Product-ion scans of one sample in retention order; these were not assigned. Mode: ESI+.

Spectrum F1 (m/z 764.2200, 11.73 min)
# Large, over 20%
583.3964	335.2484	584.3953	336.2310	565.4338
# Medium, 5 to 20%
566.3680	727.3134	337.2429	728.4150	491.3143	585.4254	492.3851	305.1937
# Small, up to 5%
338.2815	746.2565	744.8854	745.5058	473.3635	474.4679	231.1469	509.4750	567.4522

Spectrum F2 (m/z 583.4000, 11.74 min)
# Large, over 20%
565.4023	491.3193	566.3653	492.3628	473.2899	335.1738	509.2963
# Medium, 5 to 20%
474.4588	510.4271	231.2055	381.3011	337.2194	229.1588	336.1711	403.2939	325.3104	499.3511	443.1962	213.2257	407.2358	283.3144	391.3389

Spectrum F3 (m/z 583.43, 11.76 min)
# Large, over 20%
565.3820	491.3267	566.3440
# Medium, 5 to 20%
335.2091	473.4018	509.3275	492.3778	337.3203	231.1276	474.3872	229.1986
# Small, up to 5%
213.1833	547.3672	499.2977	513.3310	527.3510	211.1624	333.2968	455.3149	367.3292	445.4178	393.1614

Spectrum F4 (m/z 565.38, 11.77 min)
# Large, over 20%
491.3680	509.4245	473.3614	547.3802
# Medium, 5 to 20%
492.5170	529.3941	474.3758	510.4731	335.3497	265.2364	251.1444	223.0988	351.1710
# Small, up to 5%
377.1973	455.3771	495.2745	393.3657	445.3935	337.4153	413.3696	349.3143	409.2999

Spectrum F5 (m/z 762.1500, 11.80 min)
# Large, over 20%
583.3607	335.2661	565.3646
# Medium, 5 to 20%
491.4190	727.3533	337.2574	305.2036
# Small, up to 5%
473.4453	745.1853	509.4557	231.1783

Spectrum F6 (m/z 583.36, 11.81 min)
# Large, over 20%
565.3699	491.3998	509.4536
# Medium, 5 to 20%
473.3146	335.2699	337.3076	229.1716	527.5215	381.3064	231.2511	547.3368	513.3316	213.0859	393.2168
# Small, up to 5%
403.3022	485.2780	455.2227	541.2771	499.4196	227.2204	377.4501	431.1480

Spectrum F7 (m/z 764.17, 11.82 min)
# Large, over 20%
583.3939	335.2120	584.3946	565.3889
# Medium, 5 to 20%
336.2820	727.3628	566.3549	337.3048	491.4393	745.1979	728.4017	305.2479
# Small, up to 5%
492.5165	473.3275	338.3104	231.2417	333.3571	746.3378	709.2735

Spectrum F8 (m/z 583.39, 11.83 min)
# Large, over 20%
565.3828	491.3710	566.4725	473.3698	509.3503	492.3816
# Medium, 5 to 20%
335.2267	547.3713	337.3513	231.1564	474.3969	510.4188	527.4000	499.4579	229.1143	407.2670	381.3322	213.1639	391.3202	241.0865	317.1521	429.3904

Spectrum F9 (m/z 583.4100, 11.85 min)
# Large, over 20%
565.3376	491.3548
# Medium, 5 to 20%
335.1879	473.3297	566.3576	509.3730	337.3505	492.4432	231.1360	229.0863
# Small, up to 5%
333.2433	213.2077	211.1403	547.3585	527.3566	499.4445	393.3063	513.3449	510.3911	474.3999	381.2956	303.0984

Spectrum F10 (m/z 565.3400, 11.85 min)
# Large, over 20%
491.3622	473.4095	509.4666	547.3795
# Medium, 5 to 20%
492.4252	335.2585	474.3797	455.4195
# Small, up to 5%
481.4392	548.3304	349.3875	403.2220	445.3040	391.3184	389.2786	253.1206	321.2734	361.2910	293.1694	225.2117	395.3467	337.3149

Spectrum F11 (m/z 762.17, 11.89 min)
# Large, over 20%
583.4045	335.2365	565.4073
# Medium, 5 to 20%
727.2410	491.3434	337.2477	305.2630
# Small, up to 5%
473.4219	509.3912	745.2980	231.1516

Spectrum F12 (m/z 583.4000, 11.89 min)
# Large, over 20%
565.5106	491.4040	473.4253	509.5410	335.2819
# Medium, 5 to 20%
337.2688	213.0565	527.4758	547.4166	231.2907	229.2079	407.3900	395.3491	499.5457	381.2842	555.5783	349.3079	243.1993
# Small, up to 5%
341.2668	415.4064	187.2096	305.2598

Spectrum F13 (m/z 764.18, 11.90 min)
# Large, over 20%
583.4023	335.2247	584.3957
# Medium, 5 to 20%
565.3673	336.2452	727.3242	491.3682	337.3428	566.4559	728.3246	305.3052
# Small, up to 5%
745.2390	492.3456	473.3731	744.5414	509.3259	338.3495	231.1791

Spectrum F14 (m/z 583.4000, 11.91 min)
# Large, over 20%
565.3351	491.3270	566.4097	492.4747	509.3359	473.3564	335.2222
# Medium, 5 to 20%
337.2602	474.4163	547.3787	510.3513	229.1978	279.0740	231.1476	527.3582	307.0109	351.2350	499.4548	333.2629	325.2830	548.4444	353.1989

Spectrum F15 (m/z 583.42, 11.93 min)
# Large, over 20%
565.3550	491.3492	335.2924
# Medium, 5 to 20%
473.3074	566.4553	509.3475	492.3455	337.2533	231.1721	229.1362
# Small, up to 5%
547.3859	499.2722	527.2973	474.3631	513.4246	211.1827	213.1806	461.2522	407.4048	445.3039	541.2808	421.2670

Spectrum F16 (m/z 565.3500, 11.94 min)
# Large, over 20%
491.3796	509.3701	473.3486
# Medium, 5 to 20%
547.4211	251.1974	474.4202	492.4359	529.3129	307.2269	548.4479	445.3466	317.1597	510.4078
# Small, up to 5%
267.3358	389.4467	335.2365	265.1519	333.2880	321.3699	455.3865	395.3455	319.1077

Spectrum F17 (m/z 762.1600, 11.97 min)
# Large, over 20%
583.3885	335.2261	565.3260
# Medium, 5 to 20%
491.4200	727.3113	337.3266
# Small, up to 5%
305.1537	473.3694	745.2354	509.4463	709.4119	231.1130

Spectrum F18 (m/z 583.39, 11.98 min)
# Large, over 20%
565.3481	491.4127	473.3871	509.4303	335.2885
# Medium, 5 to 20%
337.2349	231.1546	229.1615	213.1113	547.3661	499.4174	305.1522	527.3995	381.3938	211.0816
# Small, up to 5%
395.3851	459.3281	513.4799	325.2903	407.2903	349.2070	367.2658

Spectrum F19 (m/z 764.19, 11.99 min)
# Large, over 20%
583.4284	335.1997	584.3976	565.4035
# Medium, 5 to 20%
336.2601	727.2876	566.3795	337.2830	491.3414	728.3387
# Small, up to 5%
492.3760	745.3259	473.3754	305.1689	509.4044	744.6945	338.2833	333.3196

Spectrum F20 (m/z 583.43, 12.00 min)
# Large, over 20%
491.3477	565.3504	566.4213	492.4338	473.3619	509.3671
# Medium, 5 to 20%
335.1490	337.2990	474.4313	229.1347	417.4713	231.2289	403.3755	527.3054	510.4604	455.4232	445.3254	381.3220	407.3918	317.2167	447.2916	499.3874

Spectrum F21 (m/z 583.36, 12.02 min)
# Large, over 20%
565.3597	491.3382	335.2518
# Medium, 5 to 20%
473.3444	509.3546	566.4092	337.3229	231.1610	492.3802	229.1572	547.3912
# Small, up to 5%
474.4839	527.3727	213.1427	211.2297	499.2967	513.3875	459.3403	455.3882	305.1749	537.4448	381.2742

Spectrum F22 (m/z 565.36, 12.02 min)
# Large, over 20%
491.3648	473.3419	509.4026
# Medium, 5 to 20%
547.4382	492.4597	474.3253	510.4116	335.3339	265.2617	529.3915	403.3458	337.3605
# Small, up to 5%
349.3231	227.1258	405.3729	293.2045	211.1483	267.0178	283.2619	409.1425	431.3817	391.3505

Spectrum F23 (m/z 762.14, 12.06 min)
# Large, over 20%
583.3640	335.2121	565.3434
# Medium, 5 to 20%
727.3124	491.3629	337.2355
# Small, up to 5%
473.3298	305.2431	509.4921	745.0538

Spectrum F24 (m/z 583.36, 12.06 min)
# Large, over 20%
565.3622	491.4008	473.3550	509.4012	335.2703
# Medium, 5 to 20%
337.3332	231.0967	499.3857	547.4203	381.3299	229.0920	212.9969	407.3239	513.3604	211.1544	449.4106	393.3898	421.3381
# Small, up to 5%
455.3110	527.3643	187.1263	241.1943

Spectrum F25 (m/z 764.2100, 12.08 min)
# Large, over 20%
583.3997	335.2408	584.4506	565.3895	336.2869
# Medium, 5 to 20%
727.2796	566.4611	491.3591	337.2702	728.2869	745.1463	492.3912	305.2317
# Small, up to 5%
473.3051	509.3980	231.2461	746.2935	338.3581	474.4477	709.3903

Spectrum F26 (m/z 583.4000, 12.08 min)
# Large, over 20%
565.3646	491.3680	566.4033	473.3102	335.2400	492.4246
# Medium, 5 to 20%
509.3719	337.3397	474.3247	229.1300	381.2526	510.4681	499.2842	231.1671
# Small, up to 5%
547.4770	211.1064	393.1428	333.0831	351.3650	365.2808	269.1990	213.0626

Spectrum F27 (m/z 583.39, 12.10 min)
# Large, over 20%
565.3513	491.3882	335.2906	473.3336
# Medium, 5 to 20%
509.3968	566.3613	337.2544	492.4078	231.1066	229.1617
# Small, up to 5%
513.3513	499.3834	333.3026	527.3422	547.3871	474.4089	213.1517	381.3790	407.4237	325.1461	487.3765	455.3725

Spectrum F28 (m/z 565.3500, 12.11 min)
# Large, over 20%
491.3312	473.4315	509.3545	547.4381
# Medium, 5 to 20%
492.3829	510.5261	335.2412	474.3895	481.2226	529.4025	349.2349
# Small, up to 5%
403.2410	333.3200	431.3676	337.3398	237.0770	389.3659	211.1845	391.2534	377.3032	267.3207	263.1372

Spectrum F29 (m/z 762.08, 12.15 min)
# Large, over 20%
583.3936	335.2075	565.4814
# Medium, 5 to 20%
491.3419	727.4214	337.2960
# Small, up to 5%
305.1365	473.3557	509.4066	745.3143	231.1710

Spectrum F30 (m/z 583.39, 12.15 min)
# Large, over 20%
565.3273	491.4120	473.3173
# Medium, 5 to 20%
509.4041	335.2621	229.1443	337.2634	499.1436	231.1828	513.4277	547.3962	213.1378
# Small, up to 5%
429.3397	389.2811	241.1704	527.6251	407.3207	379.3004	381.3115	463.4094	353.2869	339.3020

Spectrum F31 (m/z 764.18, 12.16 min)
# Large, over 20%
583.3464	584.3911	335.2122	336.2578	565.3651
# Medium, 5 to 20%
566.3942	727.3585	728.3159	491.3180	337.3120	492.3931	305.2712	585.4651
# Small, up to 5%
338.3123	745.2665	473.4024	474.4004	509.3962	231.2472	746.2704	510.4605	306.2225

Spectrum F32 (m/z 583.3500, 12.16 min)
# Large, over 20%
565.3753	491.3371	566.4618	473.3613	492.4338	509.4005	335.1880
# Medium, 5 to 20%
510.3041	337.2708	231.1764	407.2868	229.0805	455.3151	499.4334	474.3789	527.4462	500.4143	547.5154
# Small, up to 5%
293.1257	395.4142	429.4074	353.2388

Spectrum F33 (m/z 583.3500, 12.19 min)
# Large, over 20%
565.3585	491.3757	566.4681	335.2867
# Medium, 5 to 20%
473.3209	509.3945	492.3948	337.2306	231.1454	229.0817	547.3311	213.1687
# Small, up to 5%
527.4590	459.4467	499.2861	474.3575	421.3311	211.1739	353.2809	513.3675	307.1695	305.1729

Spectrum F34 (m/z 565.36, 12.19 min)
# Large, over 20%
491.3428	473.3401	509.3596	547.5040
# Medium, 5 to 20%
335.1984	510.3749	403.2804	492.5141	337.2596	529.3510	317.1760
# Small, up to 5%
389.2275	213.0759	211.1242	349.2713	474.3212	209.1168	279.2492	321.2330	417.2845	229.1447	363.2089

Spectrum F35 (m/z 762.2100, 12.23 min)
# Large, over 20%
583.3961	335.2252	565.3764
# Medium, 5 to 20%
491.4583	727.2875	337.2315	473.4031
# Small, up to 5%
305.1818	509.3865	745.2950	231.1866

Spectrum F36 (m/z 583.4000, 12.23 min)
# Large, over 20%
565.4523	491.3658	335.1807	509.3100	473.3438
# Medium, 5 to 20%
337.2776	231.1596	499.3857	487.4112	421.2079	305.2388	407.3564	513.4032	547.4125	255.1540
# Small, up to 5%
363.2245	213.1059	527.3026	367.1754	229.1458	481.4899	279.2159

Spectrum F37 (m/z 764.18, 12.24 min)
# Large, over 20%
583.4095	335.2089	584.3912	336.2020	565.3690
# Medium, 5 to 20%
727.2906	566.4086	337.2445	491.3323	728.3505	492.4380	744.9737	305.1441
# Small, up to 5%
473.3366	338.3558	746.2399	509.3282	333.2160	474.3124	231.0060	510.4537

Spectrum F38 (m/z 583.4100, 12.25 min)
# Large, over 20%
565.3395	491.3265	566.4551	473.3568	492.4119	335.2482
# Medium, 5 to 20%
509.4256	337.3141	510.5211	474.3198	547.4095	407.3596	241.1854	381.2662	231.1278	355.2567	485.4318	527.3952	197.0820	379.2174	199.0354	213.2108

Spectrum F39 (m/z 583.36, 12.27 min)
# Large, over 20%
565.3885	491.3514	335.2179	473.3223
# Medium, 5 to 20%
509.3616	337.2663	566.4419	231.1961	492.4428	229.1189
# Small, up to 5%
499.4014	213.0333	547.3600	381.3689	474.4020	513.4088	333.2814	527.3115	407.2762	455.2770	307.2792	447.3488

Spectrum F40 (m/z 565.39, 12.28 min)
# Large, over 20%
491.3568	473.2993	509.3458	547.3842
# Medium, 5 to 20%
492.4372	529.3746	335.3148	317.3917	337.2568
# Small, up to 5%
293.2117	391.2709	474.4838	349.3251	505.2607	393.4148	211.0673	389.2548	237.2547	213.1068	445.2661	395.2296	209.1625

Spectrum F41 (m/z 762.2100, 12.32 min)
# Large, over 20%
583.3741	335.2101	565.4388
# Medium, 5 to 20%
727.2655	491.3391	337.2261
# Small, up to 5%
305.1834	473.3734	509.4207	231.1459	745.2887

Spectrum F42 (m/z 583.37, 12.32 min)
# Large, over 20%
565.3558	491.3510	473.3417	509.3518	335.2743
# Medium, 5 to 20%
337.3163	547.4021	231.1823	213.0902	229.2086	445.4264	393.3014	353.1997	381.3182
# Small, up to 5%
499.4093	395.3492	279.2270	513.3420	429.3453	201.1966	333.2350	305.2156

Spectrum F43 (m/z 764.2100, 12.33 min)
# Large, over 20%
583.4238	335.1947	584.4023	565.3851
# Medium, 5 to 20%
336.2520	727.2981	566.3751	491.3633	337.2824	728.4189	305.2050	745.3481
# Small, up to 5%
492.4205	473.3151	744.5980	231.1264	338.3060	746.2154	509.3414	333.2783

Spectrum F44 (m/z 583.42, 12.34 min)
# Large, over 20%
565.3488	491.3256	566.3676	473.3253	335.2535	492.3433	509.4130
# Medium, 5 to 20%
337.3448	474.3465	229.1709	510.3074	213.1544	211.1996	381.3343	547.4907	231.2747	487.3063	527.4284	279.2191	455.3115	361.2967
# Small, up to 5%
389.2493

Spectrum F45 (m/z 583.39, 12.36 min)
# Large, over 20%
565.3607	491.3535	473.3538
# Medium, 5 to 20%
335.2073	566.4661	509.3714	492.4736	337.2750	231.1903	229.0854
# Small, up to 5%
213.1218	474.4107	333.2836	547.4377	499.2987	513.3163	447.3301	407.2980	305.1820	211.1840	487.4568	421.3588

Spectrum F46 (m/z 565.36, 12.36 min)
# Large, over 20%
491.3463	473.3870	509.3782
# Medium, 5 to 20%
547.3535	492.4603	529.4915	474.4404	335.2291	510.2556	481.2349
# Small, up to 5%
367.3364	349.0981	339.2723	337.3315	333.1997	495.3935	407.2993	224.9403	395.3380	391.3024	185.0441	197.1713

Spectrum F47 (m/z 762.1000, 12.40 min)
# Large, over 20%
583.3930	335.2367	565.3627
# Medium, 5 to 20%
727.2531	491.3553	337.3668
# Small, up to 5%
473.3406	305.1415	509.3883	745.3120	231.1332	709.3659

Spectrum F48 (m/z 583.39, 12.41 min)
# Large, over 20%
565.4345	491.4072	473.3588	335.2345	509.3635
# Medium, 5 to 20%
337.2653	231.1956	547.3161	513.3321	305.0783	407.3690	229.2003	527.5421
# Small, up to 5%
341.3972	417.3448	499.2654	469.4407	213.0981	211.0986	495.3823	241.2576	215.0799

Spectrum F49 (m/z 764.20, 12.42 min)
# Large, over 20%
583.3834	335.2329	584.4205	565.4001
# Medium, 5 to 20%
727.2990	336.2531	491.3936	337.2311	566.3752	728.3643
# Small, up to 5%
744.6908	305.2292	745.3027	492.3657	473.3143	231.2530

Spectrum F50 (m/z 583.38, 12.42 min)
# Large, over 20%
565.3860	491.3573	566.3703	492.4225	473.3336	335.3367	509.4293
# Medium, 5 to 20%
337.1843	474.4364	231.1936	510.5193	229.1597	547.5142	241.2009	407.2448	431.4611	367.3187	213.2474	445.3053	513.4475	415.4272	353.4018

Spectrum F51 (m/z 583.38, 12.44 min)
# Large, over 20%
565.3631	491.3390	335.2366
# Medium, 5 to 20%
566.3468	473.4503	492.3810	509.3462	337.2402	231.1065	229.1730
# Small, up to 5%
513.3465	547.4642	527.3163	474.4222	510.3672	333.2668	495.3041	211.0889	499.3963	305.3393	307.2290	455.3323

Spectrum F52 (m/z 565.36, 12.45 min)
# Large, over 20%
491.3353	473.3039	509.3355	547.4247
# Medium, 5 to 20%
492.4443	335.2559	474.4427
# Small, up to 5%
237.0903	455.3780	389.2836	445.2980	381.3132	393.4539	529.4023	211.1924	510.5217	377.2579	425.2091	391.2697	279.2735	375.2289	407.3074

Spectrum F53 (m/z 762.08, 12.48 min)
# Large, over 20%
583.3997	335.2246	565.4859
# Medium, 5 to 20%
491.4387	727.2875	337.2410
# Small, up to 5%
305.1673	473.4232	231.2235	509.4148	745.2916	333.2892

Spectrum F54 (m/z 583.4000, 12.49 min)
# Large, over 20%
565.3893	491.3182	473.2864	509.3441	335.1891
# Medium, 5 to 20%
337.2999	231.1692	499.3562	229.1074	213.1543	211.1520	527.4290	547.4815	353.2659	513.4125	421.3324
# Small, up to 5%
417.2458	407.2672	363.4144	339.2640	541.3837	455.3544

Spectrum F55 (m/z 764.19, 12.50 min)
# Large, over 20%
583.3763	335.2546	584.4125	336.2615	565.4122
# Medium, 5 to 20%
566.4163	727.3600	337.2171	491.3493	728.3120	492.3589	745.1980
# Small, up to 5%
305.1268	338.3011	473.3108	746.1395	231.1335	474.3939	510.4924	509.3814	710.4330	709.4048

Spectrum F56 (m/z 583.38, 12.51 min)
# Large, over 20%
565.3543	491.3782	473.3325	566.4911	492.3989
# Medium, 5 to 20%
335.2334	509.3677	337.3246	547.4838	229.1695	510.4867	474.4547
# Small, up to 5%
389.3438	527.4888	513.3619	231.1935	403.3400	213.0635	253.1720	463.3931	555.3806	317.2142

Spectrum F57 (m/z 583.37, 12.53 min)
# Large, over 20%
565.3908	491.3483
# Medium, 5 to 20%
473.3195	335.2189	566.3750	509.3421	492.3723	337.2943	231.0959	229.1502
# Small, up to 5%
499.3295	513.4401	547.3716	381.2753	407.2350	333.1710	213.1889	211.1557	307.3514	459.2677	455.3690	367.4044

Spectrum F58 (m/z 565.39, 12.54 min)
# Large, over 20%
491.2914	473.3567	509.3306
# Medium, 5 to 20%
547.3220	492.4323	335.1600	474.4166	211.1699	349.4093
# Small, up to 5%
279.1894	307.1322	255.0667	403.3674	505.4324	377.3173	529.4938	317.2818	455.4629	393.2527	519.4424	321.2729	389.3187

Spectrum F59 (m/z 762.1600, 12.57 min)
# Large, over 20%
583.3898	335.2308	565.4180
# Medium, 5 to 20%
491.4266	727.2817	337.2534	305.2269
# Small, up to 5%
473.4434	509.3993	231.1567	745.1935	333.2503

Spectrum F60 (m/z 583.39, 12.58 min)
# Large, over 20%
565.3452	491.3956	473.3483	509.4592	335.2200
# Medium, 5 to 20%
337.2742	231.2038	547.3682	527.3391	213.0605	229.1778	499.3749	501.3231	393.3128	541.3038
# Small, up to 5%
325.2918	333.2419	445.2957	395.2933	407.4151	311.2665	555.2597

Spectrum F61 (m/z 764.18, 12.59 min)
# Large, over 20%
583.4025	335.2188	584.4072
# Medium, 5 to 20%
565.3555	727.3605	336.2476	491.3710	337.2754	566.4438	745.1072	728.4442
# Small, up to 5%
492.4771	305.2018	473.3842	509.4108	746.3340	231.1968	709.3812

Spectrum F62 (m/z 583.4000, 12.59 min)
# Large, over 20%
565.3553	491.2978	566.3889	492.3719	473.2940	509.4069
# Medium, 5 to 20%
335.2354	474.4347	337.3476	510.4296	499.4332	407.3979	229.1563	527.2740	417.3488	429.2411	365.3775	307.3416	513.3241	231.1502	269.1204
# Small, up to 5%
201.1357

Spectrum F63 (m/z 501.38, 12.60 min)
# Large, over 20%
501.3867	483.3017	484.2205
# Medium, 5 to 20%
409.3504	410.1995	465.3644	408.4203	482.2039	407.7578	306.3210	405.1969	399.6699	485.2973	427.2659	385.4694	305.1311
# Small, up to 5%
471.3080	245.0886	225.1255	404.1956	211.1206	456.9460

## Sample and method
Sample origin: Picocystis sp.
MS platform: LTQ XL
Preparation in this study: Total lipid extracts of phytoplankton cultures analysed by LC-MS on an LTQ XL in positive ion mode.
Method: LTQ XL, positive mode
Extract: total lipid extract
Strain: SENEW1
Title: Eukaryotic marine phytoplankton cultures total lipid extracts positive mode
